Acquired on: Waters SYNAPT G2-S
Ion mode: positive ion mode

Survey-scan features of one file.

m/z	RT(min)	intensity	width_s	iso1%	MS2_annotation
469.201	5.63	4.2e3	16	21
369.150	5.71	9.2e3	15	-
409.180	5.71	4.6e3	23	-
363.103	5.71	3.4e3	33	-
298.200	5.71	2.9e3	50	-
437.139	5.71	2.4e3	17	-
449.176	5.77	5.8e3	25	-
342.132	5.77	4.0e3	24	-
170.060	5.77	3.2e3	29	-
565.258	5.83	4.0e4	15	-	C27H42NaO11+
374.252	5.83	2.4e4	24	-
288.215	5.83	1.5e4	12	-
177.054	5.83	7.7e3	15	-
450.173	5.83	6.4e3	15	-
463.154	5.83	5.6e3	15	-
477.170	5.91	5.0e4	20	-
165.090	5.91	1.3e4	13	-
149.059	5.91	9.0e3	20	-
527.186	5.91	8.0e3	20	-
555.273	5.91	4.7e3	20	-
247.132	5.91	3.9e3	17	-
137.059	5.91	3.1e3	17	-
121.065	5.91	3.1e3	15	-
385.145	5.91	2.7e3	17	-
253.142	5.97	3.7e4	17	-
435.196	5.97	3.4e4	17	21
551.242	5.97	1.4e4	17	30
275.124	5.97	1.4e4	20	-
308.184	5.97	1.3e4	20	-
451.191	5.97	1.2e4	17	-
201.163	5.97	9.0e3	20	-
123.116	5.97	8.0e3	17	-
219.173	5.97	4.7e3	20	-
407.163	5.97	4.2e3	17	-
229.085	6.05	3.4e4	20	-
455.185	6.05	2.4e4	17	22
145.064	6.05	8.4e3	13	-
349.235	6.05	6.8e3	29	-
279.156	6.05	4.0e3	29	-
501.227	6.05	3.5e3	29	-
565.257	6.11	8.0e4	12	27
331.225	6.11	3.4e4	32	-
325.105	6.11	2.8e4	20	-
173.059	6.11	1.8e4	17	-
301.217	6.11	1.8e4	37	-
161.059	6.11	1.7e4	20	-
271.204	6.11	9.0e3	42	-
507.254	6.11	8.2e3	34	-
115.054	6.11	6.5e3	17	-
295.095	6.11	6.0e3	16	-
525.265	6.11	5.7e3	25	-
429.169	6.11	4.6e3	20	-
184.075	6.11	4.1e3	29	-
295.203	6.11	3.5e3	34	-
217.158	6.11	3.4e3	29	-
351.139	6.11	2.5e3	20	-
457.201	6.19	7.8e4	12	20
495.216	6.19	1.2e4	16	-
455.221	6.19	1.2e4	32	-
358.257	6.19	1.1e4	29	-
209.116	6.19	6.8e3	24	-
381.094	6.19	6.4e3	16	-
149.095	6.19	6.1e3	16	-
249.109	6.19	3.9e3	29	-
205.158	6.19	3.9e3	16	-
479.184	6.19	3.4e3	33	-
301.139	6.19	3.2e3	24	-
261.183	6.19	2.5e3	41	-
310.200	6.25	7.6e5	12	16
365.118	6.25	5.4e4	12	15
563.242	6.25	5.0e4	17	-	C27H40NaO11+
477.170	6.25	3.7e4	17	-
347.219	6.25	2.0e4	17	-
393.222	6.25	1.9e4	17	21
251.126	6.25	1.6e4	29	19
411.159	6.25	1.5e4	17	16
437.176	6.25	1.3e4	29	-
295.150	6.25	9.4e3	12	-
165.090	6.25	7.8e3	17	-
273.108	6.25	7.1e3	25	-
189.089	6.25	6.0e3	25	-
121.101	6.25	5.2e3	17	-
235.130	6.25	5.0e3	17	-
435.160	6.25	5.0e3	25	27
281.171	6.25	4.5e3	16	-
261.147	6.25	4.2e3	17	-
297.166	6.25	4.2e3	29	-
527.242	6.25	3.8e3	25	-
450.174	6.25	3.3e3	25	-
449.175	6.25	3.3e3	34	-
493.164	6.25	2.7e3	17	-
269.188	6.25	2.7e3	24	-
259.130	6.25	2.5e3	20	-
300.215	6.31	1.1e5	29	-
367.134	6.31	4.0e4	20	16
199.020	6.31	1.3e4	20	-
323.181	6.31	9.9e3	16	-
483.216	6.31	8.1e3	20	-
253.193	6.31	6.9e3	20	-
505.200	6.31	5.6e3	45	-
123.116	6.31	4.7e3	25	-
554.261	6.31	3.7e3	46	-
290.101	6.31	3.7e3	24	-
172.975	6.31	3.1e3	25	-
288.158	6.31	3.1e3	17	-
263.125	6.31	2.5e3	29	-
201.054	6.39	2.3e4	17	-
135.044	6.39	8.9e3	33	-
289.139	6.39	6.5e3	20	-
204.086	6.39	6.5e3	13	-
354.225	6.39	4.5e3	25	-
233.079	6.39	4.3e3	42	-
389.117	6.39	4.3e3	24	-
439.154	6.39	3.9e3	24	-
481.200	6.39	3.9e3	29	28
233.116	6.39	3.6e3	24	-
476.188	6.39	3.5e3	33	-
327.141	6.39	3.1e3	17	-
130.049	6.39	2.5e3	41	-
331.187	6.39	2.5e3	25	-
356.241	6.45	1.1e5	12	-
305.170	6.45	4.7e4	13	-
551.205	6.45	4.2e4	25	-
413.176	6.45	2.4e4	17	24
549.262	6.45	1.6e4	25	-
435.195	6.45	1.5e4	20	25
197.080	6.45	1.3e4	25	-
449.138	6.45	1.0e4	13	-
247.168	6.45	9.5e3	17	-
267.101	6.45	5.8e3	24	-
372.272	6.45	5.5e3	20	-
287.198	6.45	5.4e3	33	-
217.031	6.45	5.0e3	17	-
151.111	6.45	4.0e3	46	-
159.116	6.45	3.9e3	54	-
187.147	6.45	3.9e3	37	-
378.228	6.45	3.8e3	29	-
397.181	6.45	3.7e3	17	-
319.150	6.45	2.8e3	17	-
349.197	6.45	2.6e3	17	-
335.183	6.45	2.4e3	34	-
391.206	6.53	5.5e4	17	-
229.125	6.53	3.3e4	20	-
247.135	6.53	2.6e4	8	-
453.170	6.53	1.6e4	12	-
529.257	6.53	1.5e4	17	25
395.238	6.53	6.4e3	13	-
273.108	6.53	5.4e3	29	-
315.193	6.53	5.2e3	34	-
549.226	6.53	5.2e3	25	-
353.155	6.53	4.6e3	17	-
289.176	6.53	4.2e3	37	-
177.126	6.53	4.0e3	17	-
177.090	6.53	2.8e3	22	-
135.080	6.53	2.7e3	24	-
314.231	6.59	3.8e5	12	-
553.257	6.59	1.4e4	17	-
255.158	6.59	1.4e4	12	-
407.165	6.59	1.0e4	25	-
123.043	6.59	8.8e3	17	-
375.211	6.59	7.9e3	34	-
227.108	6.59	3.3e3	33	-
411.197	6.59	3.0e3	36	-
191.142	6.59	2.6e3	25	-
539.278	6.67	1.2e5	20	24
535.247	6.67	4.9e4	25	25
373.196	6.67	1.4e4	16	22
377.227	6.67	1.4e4	16	-
439.190	6.67	1.3e4	29	21
295.150	6.67	9.5e3	16	-
277.140	6.67	6.6e3	16	-
191.104	6.67	5.2e3	16	-
105.069	6.67	4.1e3	29	-
359.217	6.67	4.1e3	25	-
231.136	6.67	3.4e3	24	-
277.176	6.67	2.9e3	12	-
133.101	6.67	2.9e3	75	-
557.229	6.67	2.5e3	20	-
358.257	6.73	3.6e5	17	18
355.261	6.73	3.0e4	17	28
373.271	6.73	1.3e4	20	-
453.206	6.73	1.2e4	12	20
451.190	6.73	1.0e4	25	22
321.166	6.73	1.0e4	17	-
355.171	6.73	8.9e3	21	-
391.134	6.73	6.8e3	17	-
287.235	6.73	6.7e3	29	-
463.266	6.73	5.9e3	12	-
359.181	6.73	3.3e3	34	-
145.101	6.73	2.8e3	79	-
337.250	6.73	2.6e3	21	-
253.140	6.79	6.8e4	16	-
521.268	6.79	6.0e4	16	24
535.210	6.79	4.6e4	16	-
165.090	6.79	4.4e4	16	-
382.256	6.79	3.5e4	24	-
477.208	6.79	1.5e4	16	-
435.196	6.79	1.5e4	24	-
412.281	6.79	1.1e4	20	-
269.225	6.79	1.1e4	20	-
